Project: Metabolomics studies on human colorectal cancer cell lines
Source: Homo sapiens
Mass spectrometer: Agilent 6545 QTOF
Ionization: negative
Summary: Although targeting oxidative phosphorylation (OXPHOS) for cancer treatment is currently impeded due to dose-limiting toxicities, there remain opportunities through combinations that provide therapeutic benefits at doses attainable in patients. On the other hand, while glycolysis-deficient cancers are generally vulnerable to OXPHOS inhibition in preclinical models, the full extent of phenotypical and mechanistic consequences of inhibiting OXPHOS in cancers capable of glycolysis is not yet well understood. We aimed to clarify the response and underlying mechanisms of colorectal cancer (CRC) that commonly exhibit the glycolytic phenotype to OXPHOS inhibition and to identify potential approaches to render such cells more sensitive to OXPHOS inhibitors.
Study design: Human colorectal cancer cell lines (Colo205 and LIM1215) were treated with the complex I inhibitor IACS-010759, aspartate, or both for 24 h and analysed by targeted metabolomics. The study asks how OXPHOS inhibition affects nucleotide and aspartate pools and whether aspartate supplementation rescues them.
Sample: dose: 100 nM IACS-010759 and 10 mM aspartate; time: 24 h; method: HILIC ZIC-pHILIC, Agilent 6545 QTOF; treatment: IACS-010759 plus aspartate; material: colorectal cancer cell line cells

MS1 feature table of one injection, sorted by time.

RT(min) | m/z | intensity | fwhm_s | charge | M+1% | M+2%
7.18 | 241.143 | 5.3e3 | 5 | - | - | -
7.18 | 143.035 | 5.3e3 | 3 | - | - | -
7.18 | 227.146 | 5.1e3 | 4 | - | - | -
7.18 | 83.051 | 5.1e3 | 3 | - | - | -
7.18 | 133.087 | 5.0e3 | 3 | - | - | -
7.18 | 245.103 | 4.9e3 | 3 | - | - | -
7.18 | 243.123 | 4.9e3 | 4 | - | - | -
7.18 | 229.109 | 4.7e3 | 3 | - | - | -
7.18 | 157.050 | 4.6e3 | 6 | - | - | -
7.18 | 200.129 | 4.5e3 | 3 | - | - | -
7.18 | 275.110 | 4.4e3 | 3 | - | - | -
7.18 | 148.043 | 4.4e3 | 3 | - | - | -
7.18 | 1002.322 | 4.2e3 | 5 | 1 | 56 | -
7.18 | 202.126 | 4.2e3 | 4 | - | - | -
7.18 | 101.060 | 4.1e3 | 3 | - | - | -
7.18 | 172.987 | 4.1e3 | 3 | - | - | -
7.18 | 236.112 | 4.0e3 | 3 | - | - | -
7.18 | 157.012 | 3.9e3 | 3 | - | - | -
7.18 | 261.133 | 3.9e3 | 3 | - | - | -
7.18 | 185.081 | 3.8e3 | 3 | - | - | -
7.18 | 182.013 | 3.8e3 | 3 | - | - | -
7.18 | 231.086 | 3.7e3 | 3 | - | - | -
7.18 | 185.047 | 3.5e3 | 3 | - | - | -
7.18 | 156.021 | 3.5e3 | 3 | - | - | -
7.18 | 300.120 | 3.3e3 | 3 | - | - | -
7.18 | 141.056 | 3.2e3 | 5 | - | - | -
7.18 | 242.176 | 3.1e3 | 5 | - | - | -
7.18 | 1052.335 | 3.0e3 | 5 | - | - | -
7.18 | 331.171 | 3.0e3 | 3 | - | - | -
7.18 | 300.143 | 3.0e3 | 3 | - | - | -
7.18 | 79.958 | 2.8e3 | 7 | - | - | -
7.18 | 397.196 | 2.7e3 | 3 | - | - | -
7.18 | 290.991 | 2.7e3 | 3 | - | - | -
7.18 | 117.069 | 2.7e3 | 3 | - | - | -
7.18 | 319.138 | 2.7e3 | 4 | - | - | -
7.18 | 285.133 | 2.7e3 | 3 | - | - | -
7.18 | 243.178 | 2.7e3 | 3 | - | - | -
7.18 | 287.148 | 2.7e3 | 3 | - | - | -
7.18 | 173.117 | 2.6e3 | 3 | - | - | -
7.18 | 260.149 | 2.6e3 | 5 | - | - | -
7.18 | 375.165 | 2.5e3 | 3 | - | - | -
7.18 | 226.108 | 2.5e3 | 3 | - | - | -
7.18 | 83.062 | 2.4e3 | 3 | - | - | -
7.18 | 229.049 | 2.3e3 | 3 | - | - | -
7.18 | 995.465 | 2.3e3 | 3 | - | - | -
7.18 | 243.086 | 2.3e3 | 3 | - | - | -
7.18 | 729.086 | 2.2e3 | 3 | - | - | -
7.18 | 131.071 | 2.2e3 | 3 | - | - | -
7.18 | 215.055 | 2.0e3 | 3 | - | - | -
7.19 | 189.076 | 8.2e3 | 4 | - | - | -
7.19 | 203.092 | 6.9e3 | 4 | - | - | -
7.19 | 289.150 | 6.0e3 | 3 | - | - | -
7.19 | 189.095 | 6.0e3 | 3 | - | - | -
7.19 | 174.041 | 5.5e3 | 4 | - | - | -
7.19 | 217.108 | 5.1e3 | 5 | - | - | -
7.19 | 99.009 | 5.0e3 | 4 | - | - | -
7.19 | 129.069 | 4.9e3 | 4 | - | - | -
7.19 | 201.076 | 4.5e3 | 4 | - | - | -
7.19 | 203.111 | 4.4e3 | 4 | - | - | -
7.19 | 117.056 | 4.3e3 | 4 | - | - | -
7.19 | 220.084 | 4.1e3 | 4 | - | - | -
7.19 | 514.671 | 3.9e3 | 5 | 2 | 73 | -
7.19 | 233.102 | 3.8e3 | 4 | - | - | -
7.19 | 259.119 | 3.8e3 | 3 | - | - | -
7.19 | 213.075 | 3.6e3 | 3 | - | - | -
7.19 | 142.051 | 3.5e3 | 3 | - | - | -
7.19 | 229.070 | 3.4e3 | 3 | - | - | -
7.19 | 189.111 | 3.4e3 | 3 | - | - | -
7.19 | 87.008 | 3.4e3 | 12 | - | - | -
7.19 | 175.097 | 3.4e3 | 3 | - | - | -
7.19 | 296.082 | 3.3e3 | 3 | - | - | -
7.19 | 211.097 | 3.3e3 | 5 | - | - | -
7.19 | 216.123 | 3.1e3 | 3 | - | - | -
7.19 | 331.138 | 3.1e3 | 5 | - | - | -
7.19 | 96.960 | 3.1e3 | 3 | - | - | -
7.19 | 323.113 | 2.7e3 | 3 | - | - | -
7.19 | 344.207 | 2.7e3 | 3 | - | - | -
7.19 | 273.133 | 2.7e3 | 3 | - | - | -
7.19 | 217.071 | 2.7e3 | 3 | - | - | -
7.19 | 99.021 | 2.6e3 | 3 | - | - | -
7.19 | 130.033 | 2.4e3 | 3 | - | - | -
7.19 | 183.066 | 2.3e3 | 4 | - | - | -
7.19 | 239.091 | 2.2e3 | 5 | - | - | -
7.19 | 89.025 | 2.1e3 | 3 | - | - | -
7.19 | 219.087 | 2.0e3 | 3 | - | - | -
7.19 | 169.050 | 2.0e3 | 3 | - | - | -
7.20 | 96.976 | 2.0e3 | 7 | - | - | -
7.20 | 98.025 | 2.0e3 | 3 | - | - | -
7.20 | 171.101 | 2.0e3 | 3 | - | - | -
7.21 | 240.142 | 2.0e3 | 9 | - | - | -
7.22 | 471.967 | 2.2e3 | 4 | - | - | -
7.22 | 104.012 | 1.9e3 | 8 | - | - | -
7.27 | 242.961 | 2.0e3 | 55 | - | - | -
7.28 | 60.009 | 2.1e3 | 16 | - | - | -
7.30 | 164.999 | 2.2e3 | 36 | - | - | -
7.35 | 171.040 | 2.2e3 | 17 | - | - | -
7.35 | 84.009 | 2.2e3 | 7 | - | - | -
7.36 | 594.990 | 2.2e3 | 7 | - | - | -
7.36 | 163.988 | 2.1e3 | 60 | - | - | -
7.37 | 217.083 | 2.2e3 | 15 | - | - | -
7.37 | 166.070 | 1.9e3 | 28 | - | - | -
7.38 | 444.997 | 3.2e3 | 6 | - | - | -
7.39 | 325.205 | 4.2e3 | 33 | - | - | -
7.39 | 418.098 | 3.1e3 | 6 | - | - | -
7.40 | 434.123 | 2.2e3 | 17 | - | - | -
7.41 | 258.940 | 2.4e3 | 26 | - | - | -
7.41 | 987.042 | 2.0e3 | 3 | - | - | -
7.44 | 235.007 | 2.2e3 | 29 | - | - | -
7.44 | 154.037 | 1.9e3 | 27 | - | - | -
7.46 | 560.900 | 7.7e3 | 19 | - | - | -
7.46 | 96.978 | 1.9e3 | 32 | - | - | -
7.47 | 251.030 | 2.1e3 | 37 | - | - | -
7.48 | 391.093 | 1.9e3 | 25 | - | - | -
7.49 | 394.998 | 3.1e3 | 20 | - | - | -
7.49 | 603.987 | 3.0e3 | 9 | - | - | -
7.49 | 184.061 | 2.4e3 | 25 | - | - | -
7.49 | 344.063 | 1.9e3 | 12 | - | - | -
7.49 | 267.160 | 1.8e3 | 9 | - | - | -
7.53 | 471.966 | 3.3e3 | 14 | - | - | -
7.53 | 98.956 | 2.0e3 | 8 | - | - | -
7.53 | 379.932 | 2.0e3 | 26 | - | - | -
7.54 | 434.099 | 4.7e3 | 174 | - | - | -
7.55 | 344.041 | 3.4e3 | 17 | - | - | -
7.57 | 137.035 | 2.3e3 | 20 | - | - | -
7.57 | 255.087 | 2.0e3 | 15 | - | - | -
7.59 | 373.104 | 2.0e3 | 22 | - | - | -
7.60 | 342.025 | 3.1e3 | 42 | - | - | -
7.63 | 191.083 | 6.1e3 | 22 | - | - | -
7.63 | 120.053 | 4.4e3 | 26 | - | - | -
7.63 | 416.112 | 3.2e3 | 40 | - | - | -
7.63 | 80.966 | 2.7e3 | 17 | - | - | -
7.66 | 191.099 | 3.8e3 | 22 | - | - | -
7.67 | 352.098 | 6.7e3 | 34 | - | - | -
7.67 | 169.098 | 2.0e3 | 33 | - | - | -
7.71 | 177.038 | 4.5e3 | 20 | - | - | -
7.71 | 436.110 | 3.3e3 | 20 | - | - | -
7.71 | 544.990 | 2.6e3 | 4 | - | - | -
7.72 | 177.023 | 8.5e3 | 24 | - | - | -
7.72 | 144.045 | 3.3e3 | 34 | - | - | -
7.74 | 188.035 | 6.4e3 | 47 | - | - | -
7.75 | 112.015 | 6.4e3 | 58 | - | - | -
7.75 | 134.006 | 5.0e3 | 24 | - | - | -
7.75 | 188.052 | 3.3e3 | 28 | - | - | -
7.75 | 112.028 | 3.0e3 | 59 | - | - | -
7.75 | 434.124 | 2.2e3 | 5 | - | - | -
7.76 | 344.063 | 2.4e3 | 16 | - | - | -
7.77 | 297.174 | 1.8e3 | 6 | - | - | -
7.81 | 154.037 | 2.0e3 | 20 | - | - | -
7.82 | 331.001 | 1.9e3 | 39 | - | - | -
7.84 | 247.457 | 3.4e3 | 7 | - | - | -
7.85 | 168.066 | 7.5e3 | 18 | - | - | -
7.85 | 168.082 | 3.7e3 | 19 | - | - | -
7.86 | 298.912 | 1.9e3 | 32 | - | - | -
7.90 | 560.900 | 7.7e3 | 16 | - | - | -
7.91 | 471.965 | 3.7e3 | 22 | - | - | -
7.92 | 498.977 | 2.3e3 | 5 | - | - | -
7.92 | 789.990 | 1.9e3 | 53 | - | - | -
7.93 | 544.992 | 2.2e3 | 7 | - | - | -
7.94 | 293.196 | 2.4e3 | 41 | - | - | -
7.95 | 283.283 | 2.4e3 | 29 | - | - | -
7.95 | 280.903 | 2.1e3 | 39 | - | - | -
7.97 | 418.099 | 3.4e3 | 11 | - | - | -
7.97 | 326.030 | 2.7e3 | 70 | - | - | -
7.97 | 799.135 | 1.8e3 | 35 | - | - | -
7.98 | 325.205 | 4.6e3 | 12 | - | - | -
8.01 | 339.221 | 3.0e3 | 66 | - | - | -
8.02 | 329.115 | 2.1e3 | 47 | - | - | -
8.09 | 394.998 | 3.5e3 | 39 | - | - | -
8.09 | 258.941 | 2.4e3 | 40 | - | - | -
8.09 | 297.172 | 2.0e3 | 15 | - | - | -
8.10 | 253.018 | 2.6e3 | 53 | - | - | -
8.13 | 189.032 | 2.3e3 | 18 | - | - | -
8.16 | 252.034 | 6.7e3 | 214 | - | - | -
8.16 | 498.953 | 5.2e3 | 180 | - | - | -
8.16 | 494.994 | 2.9e3 | 9 | - | - | -
8.16 | 111.015 | 1.9e3 | 4 | - | - | -
8.17 | 235.007 | 3.4e3 | 136 | - | - | -
8.18 | 373.083 | 2.7e3 | 46 | - | - | -
8.19 | 198.971 | 2.3e3 | 118 | - | - | -
8.21 | 195.005 | 2.1e3 | 74 | - | - | -
8.22 | 120.053 | 4.5e3 | 7 | - | - | -
8.22 | 471.966 | 3.5e3 | 12 | - | - | -
8.22 | 192.050 | 2.2e3 | 18 | - | - | -
8.24 | 295.003 | 2.1e3 | 26 | - | - | -
8.25 | 247.457 | 3.2e3 | 7 | - | - | -
8.25 | 353.101 | 2.3e3 | 39 | - | - | -
8.25 | 331.001 | 2.2e3 | 34 | - | - | -
8.26 | 189.036 | 2.2e3 | 14 | - | - | -
8.27 | 344.062 | 2.7e3 | 23 | - | - | -
8.27 | 138.019 | 1.9e3 | 39 | - | - | -
8.28 | 192.034 | 3.1e3 | 34 | - | - | -
8.28 | 357.932 | 2.1e3 | 52 | - | - | -
8.29 | 172.975 | 1.9e3 | 7 | - | - | -
8.33 | 252.087 | 4.9e3 | 26 | - | - | -
8.33 | 136.992 | 2.0e3 | 24 | - | - | -
8.34 | 416.111 | 3.5e3 | 8 | - | - | -
8.35 | 418.099 | 3.6e3 | 9 | - | - | -
8.35 | 60.994 | 2.4e3 | 97 | - | - | -
8.35 | 242.961 | 2.1e3 | 11 | - | - | -
8.35 | 172.098 | 1.9e3 | 3 | - | - | -
